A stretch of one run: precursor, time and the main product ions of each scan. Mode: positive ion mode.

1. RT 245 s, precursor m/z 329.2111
strong (>30%): 81.0702 107.0856 119.0857 135.0804 145.1010 151.1122 157.1010 165.0908 203.1063 223.1481 251.1785 293.1892 311.2002 329.2104

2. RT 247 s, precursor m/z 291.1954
strong (>30%): 57.0342 67.0548 81.0703 91.0546 93.0701 105.0701 109.0649 117.0701 119.0856 131.0853 135.0803 145.1010
medium (5-30%): 107.0857 217.1583

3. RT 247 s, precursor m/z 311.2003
strong (>30%): 107.0857 157.1010 195.1166 209.1322 223.1478 235.1478 249.1635 250.1701 251.1778 293.1897 294.1932 311.2003
medium (5-30%): 105.0701 251.1430

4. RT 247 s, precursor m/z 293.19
strong (>30%): 249.1635 250.1712 293.1897
medium (5-30%): 85.0652 105.0703 157.1010 195.1169 207.1168 209.1324 221.1322 223.1480 235.1476 251.1789 275.1790

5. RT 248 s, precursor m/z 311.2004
strong (>30%): 157.1011 195.1169 209.1324 223.1479 235.1476 249.1635 250.1711 251.1789 293.1895 311.2004
medium (5-30%): 145.1012 207.1164 251.1433 278.1669

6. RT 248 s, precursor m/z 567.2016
strong (>30%): 371.1272
medium (5-30%): 64.0006 131.0491 197.0592 225.0543 329.1168 343.1313 372.1314 413.1384
weak (<5%): 63.9969 105.0337 263.0699 325.1224 414.1395

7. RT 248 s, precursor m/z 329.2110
strong (>30%): 64.0651 81.0703 93.0700 95.0857 107.0857 119.0856 135.0805 145.1011 151.1116 157.1011 165.0906 251.1797 293.1893 311.2006

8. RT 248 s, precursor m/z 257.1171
strong (>30%): 91.0546 183.0803
medium (5-30%): 129.0698 155.0853 165.0697 184.0836 197.0960
weak (<5%): 92.0579 119.0491 141.0696 147.0442 169.1012 179.0857 193.0762

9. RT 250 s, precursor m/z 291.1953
strong (>30%): 55.0549 67.0549 79.0546 81.0702 91.0545 93.0702 97.1014 107.0858 119.0855 125.0959 131.0856 135.0802 145.1010 147.0802

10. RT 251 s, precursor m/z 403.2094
strong (>30%): 373.0915
medium (5-30%): 240.2318 355.0801 374.0945 375.2142 388.1150 403.2054
weak (<5%): 385.2349

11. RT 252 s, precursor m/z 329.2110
strong (>30%): 64.9650 81.0703 107.0855 119.0854 145.1012 151.1115 157.1009 165.0910 193.1223 209.1324 249.1637 251.1789 293.1895 311.2000

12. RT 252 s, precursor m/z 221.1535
strong (>30%): 79.0547 81.0704 93.0703 95.0494 95.0858 105.0701 107.0858 119.0857 161.1324 221.1531
medium (5-30%): 91.0544 121.1012 133.1010 185.1322

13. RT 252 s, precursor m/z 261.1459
strong (>30%): 81.0702 93.0702 95.0859 105.0700 107.0858 119.0858 131.0855 145.1014 149.0955 159.1167 172.0775 192.9630 237.9560 243.2088

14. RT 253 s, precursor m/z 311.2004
strong (>30%): 81.0703 107.0858 145.1011 157.1010 195.1167 209.1325 223.1481 235.1478 249.1639 250.1695 251.1784 293.1895 294.1927 311.2003

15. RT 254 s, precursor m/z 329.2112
strong (>30%): 81.0704 93.0703 107.0858 119.0857 135.0804 145.1012 157.1011 165.0911 203.1066 223.1481 293.1896 294.1933 311.2005 312.2039

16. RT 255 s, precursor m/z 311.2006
strong (>30%): 81.0704 107.0858 131.0855 145.1011 157.1012 195.1169 209.1322 223.1482 235.1482 249.1635 250.1709 251.1789 293.1897 311.2004

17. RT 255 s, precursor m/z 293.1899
strong (>30%): 85.0653 223.1480 249.1637 250.1710 275.1791 293.1898
medium (5-30%): 157.1012 195.1169 207.1170 209.1324 233.1325 235.1480 251.1782 260.1560

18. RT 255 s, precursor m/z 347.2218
strong (>30%): 63.9518 81.0704 83.0497 93.0704 101.0599 121.0650 145.1012 147.0808 161.0961 203.1068 227.1428 241.1585 311.2006 329.2115

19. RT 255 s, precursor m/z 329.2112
strong (>30%): 81.0704 105.0703 107.0861 119.0856 135.0806 145.1013 157.1013 165.0912 195.1169 203.1071 223.1482 293.1897 311.2005 329.2113

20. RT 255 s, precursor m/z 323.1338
strong (>30%): 85.0290
medium (5-30%): 57.0342 59.0499 71.0499 85.0653 99.0446
weak (<5%): 69.0342 83.0497 87.0445 111.0444 143.0704 229.8048 316.7727

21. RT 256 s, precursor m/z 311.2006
strong (>30%): 81.0704 107.0859 145.1013 157.1012 195.1168 209.1326 223.1482 235.1480 249.1637 250.1699 251.1784 293.1899 294.1934 311.2006

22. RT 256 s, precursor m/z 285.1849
strong (>30%): 123.0806 131.0493 267.1747 285.1852
medium (5-30%): 95.0860 137.0962 143.0856 145.1012 157.1012 161.0961 183.1169 195.1171 239.1793 249.1636

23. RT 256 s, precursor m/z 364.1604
strong (>30%): 85.0289 97.0288 126.0551 202.1075
medium (5-30%): 69.0342 75.0447 83.0497 84.0449 99.0444 111.0443 127.0391 128.0709 145.0496 170.0812

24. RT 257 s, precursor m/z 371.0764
strong (>30%): 310.0472 355.0449 371.0763
medium (5-30%): 328.0578 338.0420 356.0520
weak (<5%): 282.0524 308.0319 311.0503 313.0354 327.0500 337.0338 339.0464 341.0294

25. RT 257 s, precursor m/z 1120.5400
strong (>30%): 489.1941 953.4714 954.4748 997.4974 998.5011
medium (5-30%): 490.1982 955.4766 979.4883 980.4903 999.5029
weak (<5%): 85.0287 403.1552 633.2719 935.4638

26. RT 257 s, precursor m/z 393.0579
strong (>30%): 378.0344
medium (5-30%): 149.0232 150.0269 335.0165 379.0381 393.0577

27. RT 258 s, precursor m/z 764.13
strong (>30%): 378.0345 393.0579
medium (5-30%): 379.0375 394.0617
weak (<5%): 395.0635

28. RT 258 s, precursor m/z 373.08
strong (>30%): 311.0503 329.0606 339.0449 356.0481 357.0532 373.0815
medium (5-30%): 283.0553 310.0464 312.0526 328.0541 330.0630 338.0387 340.0482 358.0571

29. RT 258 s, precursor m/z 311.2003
strong (>30%): 81.0704 119.0857 131.0855 145.1008 157.1011 195.1170 209.1324 223.1479 235.1481 249.1635 250.1709 251.1794 293.1896 311.2004

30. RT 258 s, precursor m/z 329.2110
strong (>30%): 81.0704 93.0702 107.0858 119.0856 135.0804 145.1012 151.1117 157.1009 165.0909 195.1170 203.1066 293.1896 311.2003 312.2035

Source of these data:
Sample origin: Euphorbiaceae
Instrument: Q-Exactive Plus
Preparation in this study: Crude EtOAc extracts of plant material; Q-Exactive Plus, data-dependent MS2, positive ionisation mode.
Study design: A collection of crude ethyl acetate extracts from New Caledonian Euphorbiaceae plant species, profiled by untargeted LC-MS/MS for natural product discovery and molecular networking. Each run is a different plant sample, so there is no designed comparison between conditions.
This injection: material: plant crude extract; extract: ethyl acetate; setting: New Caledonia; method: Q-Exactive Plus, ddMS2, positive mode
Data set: New Caledonian Euphorbiaceae part1
